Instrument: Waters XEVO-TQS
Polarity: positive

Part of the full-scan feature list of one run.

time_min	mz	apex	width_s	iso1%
3.08	202.012	3.3e6	54	-
3.08	358.761	3.1e6	19	-
3.08	422.510	3.1e6	22	-
3.08	167.065	2.7e6	47	-
3.08	358.889	2.7e6	32	-
3.13	421.550	7.0e6	63	-
3.13	394.604	6.2e6	41	-
3.13	394.732	5.4e6	35	-
3.13	394.668	5.1e6	35	-
3.13	421.486	4.5e6	54	-
3.13	294.116	4.0e6	16	-
3.13	394.540	4.0e6	35	-
3.13	367.081	3.9e6	54	-
3.13	294.052	3.7e6	28	-
3.13	201.948	3.6e6	57	-
3.13	294.244	3.6e6	28	-
3.13	395.372	3.6e6	25	-
3.13	422.574	3.3e6	57	-
3.13	294.180	3.3e6	38	-
3.13	293.924	3.1e6	32	-
3.13	367.017	2.9e6	35	-
3.13	423.214	2.9e6	41	-
3.13	366.889	2.7e6	54	-
3.18	395.244	5.3e6	35	-
3.18	553.720	3.2e6	13	-
3.24	394.988	7.4e6	218	-
3.24	164.825	3.0e6	13	-
3.29	421.934	7.7e6	76	-
3.29	164.121	4.9e6	57	-
3.29	394.476	3.0e6	25	-
3.29	164.249	3.0e6	44	-
3.29	269.922	2.4e6	25	-
3.34	162.137	5.9e6	41	-
3.34	163.801	5.5e6	47	-
3.34	161.561	4.6e6	51	-
3.34	164.185	4.6e6	28	-
3.34	163.673	4.4e6	47	-
3.34	179.354	4.1e6	47	-
3.39	139.479	7.1e6	35	-
3.39	165.017	3.7e6	82	-
3.45	293.667	6.5e6	32	-
3.45	119.382	5.8e6	32	-
3.45	293.796	4.0e6	63	-
3.45	376.234	3.7e6	28	-
3.50	136.919	7.2e6	16	-
3.50	293.988	7.1e6	25	-
3.50	359.593	7.1e6	13	-
3.50	401.964	6.9e6	19	-
3.50	402.028	6.7e6	9	-
3.50	146.840	6.5e6	19	-
3.50	430.062	6.1e6	16	-
3.50	293.859	5.3e6	44	-
3.50	407.853	5.1e6	16	-
3.50	386.923	4.3e6	22	-
3.50	157.977	3.4e6	22	-
3.55	281.122	7.6e6	19	-
3.55	165.081	5.1e6	28	-
3.55	311.973	4.1e6	19	-
3.61	140.311	4.9e6	28	-
3.66	162.009	7.1e6	25	-
3.66	162.073	6.8e6	22	-
3.66	161.817	6.5e6	25	-
3.66	161.881	6.3e6	25	-
3.66	161.625	6.3e6	19	-
3.66	162.137	6.2e6	22	-
3.66	161.689	6.0e6	22	-
3.66	421.614	5.5e6	28	-
3.66	395.308	5.1e6	25	-
3.71	164.057	7.4e6	54	-
3.71	421.742	6.5e6	212	-
3.71	163.673	6.4e6	13	-
3.71	164.249	6.4e6	22	-
3.71	163.801	6.1e6	47	-
3.71	164.185	6.1e6	32	-
3.71	394.540	4.0e6	19	-
3.71	163.609	3.8e6	13	-
3.76	421.550	5.3e6	22	-
3.76	394.668	5.1e6	47	-
3.76	422.382	4.3e6	28	-
3.76	202.204	3.6e6	13	-
3.76	423.086	3.4e6	19	-
3.76	465.969	3.0e6	13	-
3.76	421.486	2.9e6	19	-
3.76	394.476	2.5e6	13	-
3.82	394.860	7.2e6	212	-
3.87	280.610	5.1e6	54	-
3.87	422.830	3.5e6	19	-
3.87	422.958	2.9e6	19	-
3.87	202.076	2.9e6	19	-
3.92	280.802	7.6e6	46	-
3.92	280.930	7.1e6	32	-
3.92	280.738	5.8e6	124	-
3.92	408.109	3.8e6	47	-
3.92	346.344	3.3e6	19	-
3.97	330.982	4.9e6	193	-
3.97	281.250	4.6e6	22	-
3.97	278.626	3.3e6	28	-
4.03	330.854	7.1e6	139	-
4.03	445.680	5.4e6	37	-
4.03	119.830	5.3e6	85	-
4.03	331.047	5.1e6	149	-
4.03	408.173	3.5e6	51	-
4.08	275.234	5.0e6	43	-
4.08	274.594	4.8e6	50	-
4.08	146.648	4.6e6	44	-
4.08	119.702	4.4e6	43	-
4.13	336.999	6.4e6	177	-
4.13	191.067	6.3e6	139	-
4.13	144.472	5.2e6	120	-
4.13	277.986	4.8e6	43	-
4.19	288.035	7.4e6	111	-
4.19	350.120	7.0e6	25	-
4.19	430.318	6.9e6	152	-
4.19	350.056	6.8e6	25	-
4.19	286.883	6.6e6	117	-
4.19	288.547	6.6e6	98	-
4.19	349.672	6.6e6	28	-
4.19	445.872	6.4e6	32	-
4.19	148.568	6.3e6	133	-
4.19	349.928	6.0e6	37	-
4.19	336.871	6.0e6	177	-
4.19	349.864	5.8e6	46	-
4.19	445.936	5.4e6	28	-
4.19	225.950	5.4e6	143	-
4.19	315.813	5.4e6	38	-
4.19	264.545	5.3e6	57	-
4.19	349.608	5.2e6	22	-
4.19	446.000	5.2e6	28	-
4.19	407.789	5.2e6	35	-
4.19	330.150	5.1e6	124	-
4.19	431.086	5.1e6	37	-
4.19	330.790	5.0e6	139	-
4.19	386.667	5.0e6	95	-
4.19	446.064	4.9e6	28	-
4.19	145.240	4.9e6	59	-
4.19	146.776	4.9e6	130	-
4.19	315.749	4.9e6	86	-
4.19	277.922	4.8e6	24	-
4.19	330.662	4.6e6	28	-
4.19	402.924	4.3e6	51	-
4.24	246.752	7.6e6	73	-
4.24	145.176	7.6e6	114	-
4.24	246.944	7.5e6	73	-
4.24	247.072	7.0e6	76	-
4.24	246.816	7.0e6	95	-
4.24	246.688	6.7e6	67	-
4.24	331.110	6.7e6	133	-
4.24	330.919	6.5e6	143	-
4.24	247.200	6.4e6	73	-
4.24	246.560	5.3e6	15	-
4.24	349.800	5.1e6	25	-
4.24	120.150	5.0e6	136	-
4.24	302.692	4.8e6	60	-
4.24	287.267	4.7e6	51	-
4.24	350.696	4.4e6	37	-
4.24	344.104	4.2e6	89	-
4.29	345.192	7.6e6	21	-
4.29	315.109	7.5e6	117	-
4.29	146.840	6.5e6	117	-
4.29	247.264	6.4e6	57	-
4.29	363.753	5.9e6	21	-
4.29	316.005	5.8e6	37	-
4.29	364.137	5.7e6	21	-
4.29	315.237	5.7e6	60	-
4.29	303.012	5.6e6	165	-
4.29	190.811	5.5e6	46	-
4.29	302.052	5.4e6	120	-
4.29	314.597	5.2e6	98	-
4.29	350.888	5.1e6	111	-
4.29	246.624	5.1e6	73	-
4.29	302.756	5.1e6	46	-
4.29	330.214	4.8e6	18	-
4.29	336.615	4.6e6	136	-
4.29	316.133	4.5e6	82	-
4.38	148.760	7.6e6	130	-
4.38	264.609	7.4e6	70	-
4.38	346.024	7.3e6	174	-
4.38	230.558	6.4e6	21	-
4.38	274.658	4.9e6	50	-
4.43	265.249	7.9e6	86	-
4.43	359.593	7.5e6	130	-
4.43	344.680	7.0e6	70	-
4.43	286.755	6.8e6	130	-
4.43	336.935	6.6e6	155	-
4.43	345.576	5.6e6	152	-
4.43	265.313	5.5e6	43	-
4.49	394.924	7.3e6	307	-
4.49	287.715	7.2e6	111	-
4.49	288.739	7.1e6	111	-
4.49	345.960	7.1e6	139	-
4.49	287.587	7.0e6	127	-
4.49	314.981	6.6e6	114	-
4.49	223.966	6.5e6	133	-
4.49	302.180	6.0e6	70	-
4.49	287.203	5.7e6	114	-
4.49	329.894	5.3e6	124	-
4.49	344.040	4.8e6	30	-
4.49	343.848	4.5e6	32	-
4.54	385.451	7.1e6	111	-
4.54	314.789	7.0e6	108	-
